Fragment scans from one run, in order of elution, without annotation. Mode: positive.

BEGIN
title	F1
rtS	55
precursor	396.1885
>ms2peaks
84.0807	23
85.0286	29
86.0974	97
87.0333	75
88.0394	50
98.0970	25
115.0407	40
131.0592	88
132.1035	55
154.0505	44
155.0867	21
164.1071	45
182.1175	122
186.1163	34
190.0717	41
200.1295	832
201.1315	100
210.1138	92
218.1394	166
219.1436	46
228.1250	309
229.1309	24
246.1343	999
247.1363	102
263.1027	37
332.1682	78
333.1733	37
378.1784	61
END

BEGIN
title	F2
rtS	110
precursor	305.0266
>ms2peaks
84.0757	54
86.0948	159
110.0742	105
127.0508	121
129.1031	63
129.9958	78
132.1053	97
143.1168	135
145.0632	145
158.0280	54
165.9970	144
173.0621	73
173.9833	61
184.0076	999
185.0106	142
189.1234	100
192.1362	49
195.0054	51
197.9690	50
215.9791	864
217.1356	91
217.8637	49
217.9765	61
218.1311	96
240.1343	64
245.1286	215
252.0844	52
254.1686	52
END

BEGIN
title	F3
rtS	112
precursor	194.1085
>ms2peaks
84.0822	241
97.9912	54
98.9848	80
107.0496	337
108.9583	77
109.0845	57
116.9341	65
125.9614	90
128.9342	39
134.0136	46
135.0440	999
136.9355	91
138.0676	54
139.8548	38
149.0591	41
150.0530	47
168.9778	66
169.1394	61
170.9121	61
170.9544	41
174.0394	41
181.0992	57
END

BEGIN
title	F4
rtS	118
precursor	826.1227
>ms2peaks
109.0294	24
130.0874	23
133.0469	33
138.0528	23
145.0488	28
146.0558	78
159.0935	34
171.1152	25
188.0705	530
189.0842	29
205.0995	109
249.0598	31
399.1464	28
455.9687	34
458.5191	30
463.7382	22
521.0921	25
540.0037	23
555.5828	21
577.9485	22
580.0236	31
622.0307	999
622.5032	26
623.0289	101
625.9813	48
644.0098	25
666.9268	28
760.4018	24
END

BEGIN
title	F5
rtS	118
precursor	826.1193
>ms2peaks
91.0392	22
146.0624	38
148.0646	24
188.0720	284
189.0794	60
205.0974	200
280.1149	26
328.0018	23
454.1743	22
521.6257	24
546.2093	21
595.1054	24
622.0289	999
623.0289	96
627.1252	21
630.0638	24
632.2688	24
645.9324	25
709.1908	24
729.6260	21
747.0220	24
783.1212	27
END

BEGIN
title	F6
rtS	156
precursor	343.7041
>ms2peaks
86.0973	695
87.0994	153
110.0717	101
129.1008	178
132.0820	96
137.0602	116
143.1218	121
153.1059	105
167.0754	114
169.1128	172
175.1041	100
183.1502	290
185.1671	286
187.1449	119
196.1619	107
212.9645	105
213.1646	197
214.1282	235
224.1254	139
229.1563	999
230.1526	123
231.1721	290
243.1308	119
245.1875	197
249.0849	110
260.1045	114
286.1075	100
291.1052	180
END

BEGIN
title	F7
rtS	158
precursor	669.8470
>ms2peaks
86.0978	163
129.1047	167
136.0754	161
147.1195	131
171.0798	121
177.0535	143
183.1490	155
201.1240	231
215.1461	117
229.1559	999
235.1077	115
260.1192	127
270.1443	269
286.1726	145
312.1534	151
319.1423	135
365.2177	137
385.1685	143
399.2228	330
400.2308	261
412.2474	117
431.2341	131
493.2298	133
529.2694	149
583.3362	139
589.3365	157
649.3293	139
667.3573	127
END

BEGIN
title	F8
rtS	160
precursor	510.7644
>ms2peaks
86.0594	113
86.0976	192
104.0558	245
120.0818	273
129.1039	242
152.0693	115
155.0840	186
159.0931	474
170.0625	101
186.1231	91
187.1091	118
188.0701	999
189.0744	268
198.1112	138
201.1258	153
205.0995	257
207.1213	98
211.1422	189
226.0972	107
241.1188	104
277.1162	101
318.1853	110
356.1882	153
399.2267	102
407.1758	141
418.2026	141
475.2597	141
509.2322	124
END

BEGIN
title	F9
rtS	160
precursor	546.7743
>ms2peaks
84.0826	88
86.0966	50
104.0529	70
129.1038	70
144.0828	48
146.0584	51
159.0923	139
183.1500	129
188.0717	999
189.0843	104
205.0992	398
211.1453	123
215.1400	65
227.1765	60
258.1423	77
263.1386	49
284.1234	54
298.1552	47
318.1808	164
326.1552	81
327.1668	66
345.1811	65
389.1847	50
415.2374	119
446.2308	50
462.2385	86
543.3073	52
545.2549	63
END

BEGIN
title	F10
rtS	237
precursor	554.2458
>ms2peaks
110.0718	22
121.0742	16
156.9442	17
185.0694	20
197.0557	19
244.0930	31
287.1873	24
288.1946	19
323.2019	23
325.1266	21
340.7997	19
344.8795	21
355.1694	23
357.9813	26
376.6926	25
381.2123	19
411.7665	19
413.2583	17
417.8868	22
444.8082	21
455.9963	19
466.2576	20
500.1075	20
518.2316	35
536.2377	113
537.2402	48
538.2515	19
554.2455	999
END

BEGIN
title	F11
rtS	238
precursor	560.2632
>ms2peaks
129.0998	50
157.1356	23
163.0829	28
167.0829	28
184.1004	40
185.1234	21
188.9207	25
203.1212	23
215.1368	21
270.1911	27
298.8966	32
337.2578	30
342.0010	22
357.1171	21
412.1529	27
435.7259	25
440.8461	23
440.9721	35
470.1346	24
477.2155	23
482.9353	28
500.2181	28
515.2128	42
538.7587	31
554.2429	54
557.2568	44
558.2341	35
560.2608	999
END

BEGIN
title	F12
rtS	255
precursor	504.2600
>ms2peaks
120.0839	71
128.9525	61
144.1214	68
151.0527	68
160.9254	88
245.1680	57
247.0227	80
275.0687	66
305.0800	61
319.0768	73
325.8992	61
328.1209	101
332.1231	80
347.0659	68
354.9324	64
370.7029	68
378.7157	71
406.2359	106
425.8646	106
440.1086	57
442.2682	116
443.2666	73
463.2468	62
469.2493	80
486.2671	262
487.1834	66
488.2518	78
504.2645	999
END

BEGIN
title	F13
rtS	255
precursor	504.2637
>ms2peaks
162.9159	46
168.9373	41
208.1323	47
227.1745	30
242.9541	27
251.1080	44
277.1928	37
282.8804	37
284.9204	21
292.8652	35
299.9994	41
329.8694	32
340.9472	36
394.2202	39
407.2488	22
412.2661	20
423.9561	72
424.2433	32
437.1955	34
439.1114	31
441.2564	51
441.5412	57
442.2758	34
468.1982	27
486.2536	122
499.8090	25
504.2631	999
END

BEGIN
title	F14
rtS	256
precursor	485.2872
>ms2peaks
81.0703	140
84.0107	172
86.0982	190
107.0489	143
115.0118	158
126.0926	118
148.0768	218
213.1291	161
282.1677	125
286.9542	154
324.9227	132
332.0746	132
337.2599	340
344.0530	143
409.0601	158
409.8037	122
412.2845	337
413.2679	999
415.2766	179
425.1219	186
427.6775	175
429.2751	154
452.2719	301
453.9182	179
455.2381	125
470.2906	953
471.2816	118
483.2161	143
END

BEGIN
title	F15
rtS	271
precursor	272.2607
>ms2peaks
85.1016	93
86.0580	120
88.0770	430
91.0523	72
100.0773	129
105.0720	150
106.0878	367
116.9222	138
119.0756	105
160.9335	147
162.0297	99
163.0184	120
174.9004	108
196.8743	111
196.9042	102
196.9495	96
213.0873	102
215.1132	147
218.8931	126
222.9473	196
224.9641	153
229.0530	78
230.2426	87
254.2521	999
255.2427	160
256.2731	319
268.7457	102
270.3213	87
END

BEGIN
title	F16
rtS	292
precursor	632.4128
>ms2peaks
245.1561	26
337.2540	43
338.2569	20
355.2638	999
356.2674	270
357.2736	32
373.2743	195
374.2784	63
410.2610	25
429.2355	21
431.2790	155
432.2803	22
447.2445	148
448.2448	40
449.2475	24
465.2506	278
466.2548	72
483.2644	58
END

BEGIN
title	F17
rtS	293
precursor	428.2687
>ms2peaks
145.1018	37
147.1171	38
159.1164	31
161.1335	35
173.1333	20
185.1353	26
199.1499	29
213.1649	48
227.1418	24
227.1796	31
245.1529	45
254.2038	35
259.1723	34
273.1879	21
337.2552	48
355.2640	999
356.2683	314
357.2690	43
373.2733	26
393.2122	40
411.2218	103
412.2271	22
END

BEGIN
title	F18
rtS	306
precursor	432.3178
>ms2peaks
79.0565	731
80.9527	850
90.9795	671
94.9476	701
105.0677	611
147.1163	850
149.1358	626
161.1337	954
173.1395	686
201.1643	552
205.1659	611
226.1673	597
229.1939	537
239.1832	731
248.8902	820
256.9406	924
257.1886	999
258.9129	552
284.8406	507
285.2174	522
295.2537	701
296.8592	522
299.8770	746
322.1141	850
339.2648	597
410.8338	626
412.2064	597
413.2760	671
END

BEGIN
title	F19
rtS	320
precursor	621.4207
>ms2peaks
125.9907	69
243.9480	46
269.9483	47
290.9280	66
291.9398	71
331.9549	66
333.9475	49
336.9450	43
351.9571	60
352.9538	52
371.9769	54
393.9702	325
394.9744	66
413.9789	161
415.9710	232
416.9507	59
416.9872	42
435.9852	47
455.9887	322
456.9885	62
457.9819	47
475.9926	304
477.9897	418
478.9855	38
540.0079	999
541.0141	87
558.0165	341
559.0152	62
END

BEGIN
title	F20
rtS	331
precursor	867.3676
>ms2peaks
128.9530	97
136.0788	106
156.0736	150
211.1407	101
230.1538	97
249.1684	152
316.1645	104
326.1551	106
360.9365	122
392.8768	104
415.2297	101
437.1981	184
451.2835	131
453.1681	999
454.1697	364
456.1801	150
598.8275	101
619.3425	163
620.9341	97
632.7934	97
643.3265	113
662.0366	104
673.7948	110
682.7155	108
709.6388	129
739.4061	163
805.5578	104
838.7757	115
END

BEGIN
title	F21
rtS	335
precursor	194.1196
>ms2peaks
107.0506	507
117.0571	49
121.0280	66
135.0453	999
136.0487	137
152.0251	66
164.9155	44
END

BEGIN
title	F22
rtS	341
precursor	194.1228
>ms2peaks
88.0160	105
92.9974	75
97.9940	73
107.0494	798
118.0428	61
119.0734	75
121.0285	77
129.0231	46
135.0441	999
136.0472	115
137.1057	84
146.9976	90
END

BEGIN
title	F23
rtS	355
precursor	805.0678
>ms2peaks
357.2794	32
415.2829	999
416.2868	198
417.2914	22
433.2936	161
434.2971	32
608.4202	30
608.9218	27
END

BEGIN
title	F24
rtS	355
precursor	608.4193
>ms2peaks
189.1651	22
195.1376	30
215.1770	36
221.1527	35
229.1960	29
261.1882	22
275.2024	32
321.2598	22
339.2699	51
357.2792	999
358.2827	285
359.2875	41
412.2757	55
412.7764	32
421.2823	39
431.2496	158
432.2550	38
449.2583	244
450.2586	67
467.2674	135
468.2723	37
469.2769	20
608.4206	54
END

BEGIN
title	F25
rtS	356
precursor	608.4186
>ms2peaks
121.1027	22
147.1176	22
175.1494	25
181.1212	32
215.1811	58
221.1536	39
235.1714	28
243.2137	22
247.1720	29
263.2022	25
275.2010	30
339.2691	58
357.2797	999
358.2827	296
359.2884	31
394.2650	42
394.7622	41
403.2678	43
412.2749	45
413.2350	26
431.2491	205
432.2511	63
449.2574	285
450.2610	109
451.2641	23
467.2690	143
468.2676	47
608.4207	31
END

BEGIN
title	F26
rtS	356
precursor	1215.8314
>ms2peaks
431.2618	31
437.2648	58
823.5390	999
824.5422	459
825.5449	151
826.5453	30
829.5577	149
830.5571	38
END

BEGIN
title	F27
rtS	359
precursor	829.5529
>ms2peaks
184.0718	100
415.2852	152
416.2945	35
431.2616	21
437.1947	360
437.2649	999
438.2009	100
438.2668	308
439.2612	22
455.2658	34
757.5512	37
758.5240	30
823.5624	23
826.5376	20
829.5478	37
END

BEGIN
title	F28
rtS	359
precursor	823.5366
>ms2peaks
208.0798	26
261.0487	38
346.1762	27
406.2187	38
415.2803	41
416.0311	26
430.2578	26
431.2473	147
432.2633	30
436.8291	32
437.2640	253
447.2282	31
449.2584	84
450.2593	40
451.2455	32
454.2507	29
460.2397	36
467.2697	79
468.2611	28
573.2467	35
618.8994	26
620.8994	37
621.3757	27
627.3888	98
627.8856	69
685.5569	53
817.1661	29
823.5369	999
END

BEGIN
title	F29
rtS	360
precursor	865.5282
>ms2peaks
80.9492	190
129.1001	64
136.0771	67
186.0852	59
198.0553	62
206.9138	69
217.0872	88
226.9545	114
334.0057	71
415.2926	164
429.1994	62
432.1710	74
437.2667	538
438.2627	143
451.2607	92
473.2428	999
474.2504	404
475.2343	525
476.2367	114
477.2555	57
480.2633	66
646.4055	57
685.6476	57
734.4412	59
773.1371	78
787.6805	66
801.1727	67
863.0247	92
END

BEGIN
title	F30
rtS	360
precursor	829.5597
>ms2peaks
136.0772	46
159.9932	23
184.0723	159
415.2702	41
435.2464	31
436.1062	26
436.1794	28
437.1916	213
437.2625	999
438.0404	29
438.1938	50
438.2664	260
439.2660	91
451.2562	46
467.2671	35
471.2720	30
547.2569	49
627.3802	38
627.8951	24
635.8693	29
691.5352	26
743.1236	43
757.5115	79
758.5142	30
825.4567	26
825.5580	50
827.5547	43
829.5563	46
END

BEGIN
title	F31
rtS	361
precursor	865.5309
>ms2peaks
80.9475	159
90.9794	103
128.9552	72
138.0579	103
184.0767	99
187.1538	64
197.1264	66
216.0959	77
232.0817	103
257.7542	83
285.1152	75
376.9109	93
435.1580	66
437.2655	228
448.8932	99
449.2670	70
452.2532	66
467.2817	72
473.2453	999
474.2344	272
475.2448	224
476.2400	171
685.2528	75
732.9312	66
754.8521	107
793.2193	87
821.4352	79
863.1862	64
END

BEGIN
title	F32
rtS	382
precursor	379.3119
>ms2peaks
82.0661	62
104.1066	62
121.1029	49
128.9531	80
154.1275	60
177.0444	55
182.0825	115
184.0662	30
184.8893	50
228.0498	40
236.9870	42
240.9680	40
279.2016	43
320.2137	46
342.8385	55
377.3281	62
379.3113	999
END

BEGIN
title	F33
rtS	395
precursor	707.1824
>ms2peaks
90.9741	57
123.1206	67
125.0010	63
125.0498	65
141.1639	71
144.0824	76
165.0544	51
184.0737	999
184.8800	50
200.9558	90
226.9505	160
227.9551	76
228.1464	63
238.2516	46
243.1233	59
294.8612	59
301.0709	51
324.8123	63
348.8997	51
360.3413	51
479.2239	70
489.3906	76
499.8333	54
530.3457	57
552.4054	74
568.9185	53
639.0885	57
662.4670	59
END

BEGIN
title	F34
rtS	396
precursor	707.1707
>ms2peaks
86.0954	50
158.9651	46
174.9308	56
183.8028	47
184.0758	999
226.9558	47
227.9539	45
228.1924	47
233.1120	46
250.2547	51
268.9574	41
303.8470	66
336.9187	55
362.8660	40
371.2210	47
418.3110	40
430.9172	49
455.2227	43
476.2726	44
477.1031	51
501.1977	44
506.2511	40
530.5621	41
565.5609	53
641.0029	45
704.3878	44
704.5963	56
707.1694	140
END

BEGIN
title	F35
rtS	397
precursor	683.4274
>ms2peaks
90.9765	81
128.9547	101
143.1173	86
149.1324	94
158.9679	124
236.1251	111
271.1903	114
295.8777	101
331.1670	111
344.8589	89
364.8718	101
371.1134	101
392.2309	91
405.2244	81
406.3702	116
415.7821	159
450.9894	61
458.8706	101
459.2589	71
462.9001	83
476.9733	78
481.1612	175
503.2000	99
597.0178	99
600.8120	121
680.5844	144
681.5940	101
683.4369	999
END

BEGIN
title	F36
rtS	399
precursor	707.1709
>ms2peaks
86.0988	107
128.9520	58
184.0736	999
185.0754	101
186.0800	61
186.1257	89
200.9559	91
216.9415	66
226.9517	87
283.2655	68
310.9305	81
337.2841	59
345.2447	64
362.9393	66
380.3305	110
394.3327	58
431.8343	58
499.3234	71
505.2499	69
524.4897	59
563.5366	58
573.1069	64
574.2475	58
637.0244	69
663.4815	69
667.1663	73
704.5837	87
707.1694	282
END

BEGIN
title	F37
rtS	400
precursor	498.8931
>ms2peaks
81.0735	184
90.9799	919
91.0782	196
117.9862	132
158.9643	999
161.0198	132
161.1383	144
168.0065	120
184.8887	292
185.0422	156
189.0791	132
209.0200	128
226.9520	407
227.8825	156
241.2123	208
330.1045	152
341.2428	172
370.3465	132
382.3414	144
409.1128	132
436.2715	156
468.2480	196
468.3015	300
480.3887	464
482.3847	244
496.3297	128
496.3887	224
497.3828	439
END

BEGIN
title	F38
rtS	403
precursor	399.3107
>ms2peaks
90.9771	56
93.0712	93
107.0801	69
154.0895	56
184.0672	95
198.1788	115
198.9629	39
225.1251	60
244.2215	81
296.3024	56
307.2965	46
311.2953	65
351.1444	46
357.1307	60
358.1490	48
382.3101	62
395.8105	56
399.3070	999
END

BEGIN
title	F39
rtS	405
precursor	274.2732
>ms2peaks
88.0774	195
106.0891	128
124.0846	90
212.2373	81
215.1306	59
216.1114	76
228.2686	74
230.1180	147
255.2579	105
256.2619	159
262.1277	124
272.1526	90
274.2770	999
END

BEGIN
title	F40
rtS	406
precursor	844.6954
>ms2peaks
86.0964	60
90.9779	98
138.0522	34
177.0130	40
184.0517	50
184.0746	999
200.9537	43
219.1430	41
222.8832	38
226.9518	121
243.9377	39
277.2321	51
311.0182	34
338.9239	34
446.9035	36
469.2610	51
567.3704	35
572.5340	48
593.2316	35
656.6215	34
657.6431	41
658.5545	36
778.9983	34
781.6026	65
782.6033	34
840.6434	66
841.5286	35
841.6645	114
END

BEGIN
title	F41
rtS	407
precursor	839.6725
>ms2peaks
86.0969	243
158.9633	315
184.0750	999
204.0838	161
226.9534	688
294.8747	123
294.9391	173
359.8869	113
362.9279	544
378.9219	108
424.8359	132
430.9138	460
440.3018	111
536.9177	111
636.9086	118
654.6290	185
655.6178	277
656.5927	578
657.6159	214
768.9879	135
778.6018	392
779.5993	245
780.5936	571
781.5875	465
836.5306	120
837.5220	197
837.6840	224
839.6605	474
END

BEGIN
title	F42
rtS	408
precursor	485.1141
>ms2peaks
80.9467	111
89.0591	138
199.1330	135
216.9207	83
223.1448	111
228.2305	114
235.1263	86
246.2471	149
251.1235	169
255.1606	86
256.2375	111
256.2672	93
283.2622	128
301.8088	114
349.2865	135
394.3918	100
402.2024	107
406.2547	152
437.2646	418
480.2538	76
482.3891	111
483.2708	207
485.1102	999
END

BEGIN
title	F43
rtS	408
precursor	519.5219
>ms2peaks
91.0544	131
148.9335	96
181.0816	129
200.9470	118
252.1556	93
252.2714	301
253.2653	118
264.2715	999
265.2698	96
279.2813	643
280.2814	120
282.2854	96
283.2795	96
315.1922	104
316.0264	145
318.9837	96
339.2530	112
351.1763	129
353.1457	107
417.2699	161
447.2950	101
471.4324	96
476.4300	120
501.5079	246
517.3733	424
517.4642	137
517.5200	140
519.5190	851
END

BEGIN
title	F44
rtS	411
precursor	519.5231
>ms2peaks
90.9811	54
149.0979	71
212.2400	46
224.8784	47
244.9923	51
255.2744	53
264.2720	593
265.2686	108
268.8765	65
279.2855	113
280.2901	76
282.2782	144
304.2475	50
313.2711	45
319.1952	46
321.2158	63
332.0419	50
438.2682	46
451.2675	46
479.3777	46
501.5219	46
502.5172	117
504.5126	111
516.3641	121
517.3653	162
517.4536	88
517.5103	86
519.5246	999
END

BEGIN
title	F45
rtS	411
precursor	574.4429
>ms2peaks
90.9787	67
104.9942	51
163.0008	70
184.8918	158
200.9552	172
226.9465	43
233.0121	76
252.8764	96
262.8603	49
293.2924	161
315.0316	63
323.9157	48
327.2258	73
330.1136	48
335.2020	58
337.9335	55
346.7805	52
371.1626	57
392.3404	58
437.2052	93
437.2793	48
438.2663	46
439.1962	55
512.3718	49
572.2621	43
572.3624	45
572.4261	75
574.4475	999
END

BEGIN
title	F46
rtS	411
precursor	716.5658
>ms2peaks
83.0870	74
97.0280	68
174.9548	207
184.0745	999
185.0749	98
200.9504	98
226.9528	148
239.2412	139
242.9380	191
252.2748	112
253.8771	65
264.2731	507
265.2721	118
282.2762	100
310.9282	256
378.9139	254
396.8848	87
410.2519	108
444.9229	67
506.4818	92
535.6418	83
575.5054	99
576.5085	118
577.5274	157
579.5327	98
693.8480	89
714.1505	75
714.4935	67
END

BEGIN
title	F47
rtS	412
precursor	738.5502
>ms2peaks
90.9739	90
128.0681	61
158.9627	232
166.1502	83
184.0728	579
184.9767	59
200.9511	86
226.9552	68
245.0555	71
264.2776	115
264.9296	81
276.9455	58
282.9912	59
378.9197	58
480.4108	110
511.2118	64
515.4156	62
535.2140	84
558.4801	110
573.3284	61
598.4753	61
609.9164	65
662.3114	78
697.4666	87
735.4942	136
736.4329	90
736.4981	77
738.5466	999
END

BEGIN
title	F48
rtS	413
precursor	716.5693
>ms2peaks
86.1024	62
95.0863	84
169.0698	75
174.9517	199
184.0744	930
226.9492	79
242.9444	112
252.2703	140
253.2542	65
264.2716	999
265.2704	131
272.2659	125
282.2784	119
310.9329	153
377.2420	65
447.9073	62
506.4915	84
518.4949	287
519.5032	131
530.7997	77
531.0130	60
537.5152	75
575.5079	213
576.4982	131
577.5063	90
675.4507	99
698.5519	79
714.1805	65
END

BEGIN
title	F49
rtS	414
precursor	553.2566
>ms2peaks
90.9761	100
93.0719	30
95.0846	68
120.0906	39
128.9558	38
156.9895	31
179.1752	33
216.9154	30
225.2284	37
235.1265	40
252.2714	63
264.2707	228
265.2656	74
270.1584	39
282.2798	66
285.1128	56
302.8345	46
375.2089	35
419.1778	150
437.2527	38
439.2603	31
467.8589	39
534.5624	135
550.6318	675
551.2610	32
551.3589	35
551.6310	430
553.2560	999
END

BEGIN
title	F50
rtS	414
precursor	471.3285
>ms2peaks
102.0926	94
125.0225	40
128.9570	67
139.0399	47
175.1484	49
184.8815	60
194.1197	56
200.9528	622
212.2367	60
221.1053	67
230.2452	60
247.0388	58
263.1358	58
280.2722	90
283.2657	179
286.8068	65
289.0835	63
297.1248	47
331.2893	78
343.2251	41
359.9118	50
397.1912	54
404.9715	54
415.2995	50
426.2591	58
468.2189	45
468.4499	72
471.3334	999
END

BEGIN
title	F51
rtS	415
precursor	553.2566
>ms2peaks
80.9472	34
83.0600	17
90.9771	16
128.9543	29
158.9648	25
184.0750	18
184.9793	19
186.0883	17
200.9505	24
252.2753	36
264.2697	180
265.2736	37
270.2793	26
280.9333	19
298.3440	39
322.8693	19
356.0728	24
362.3433	20
383.2072	21
418.8898	20
419.1853	47
420.1994	36
437.2653	24
534.5552	53
538.5148	19
550.6310	365
551.6277	216
553.2579	999
END

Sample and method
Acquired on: maXis
Preparation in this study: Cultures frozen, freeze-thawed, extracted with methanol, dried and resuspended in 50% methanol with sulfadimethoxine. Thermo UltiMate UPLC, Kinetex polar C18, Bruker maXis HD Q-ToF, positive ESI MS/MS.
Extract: methanol
Run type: medium control
Time: 72 h anaerobic incubation
Method: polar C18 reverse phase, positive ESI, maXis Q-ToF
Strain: Bifidobacterium sp. MSTE12
Medium: fecal culture medium with bile salts
Study: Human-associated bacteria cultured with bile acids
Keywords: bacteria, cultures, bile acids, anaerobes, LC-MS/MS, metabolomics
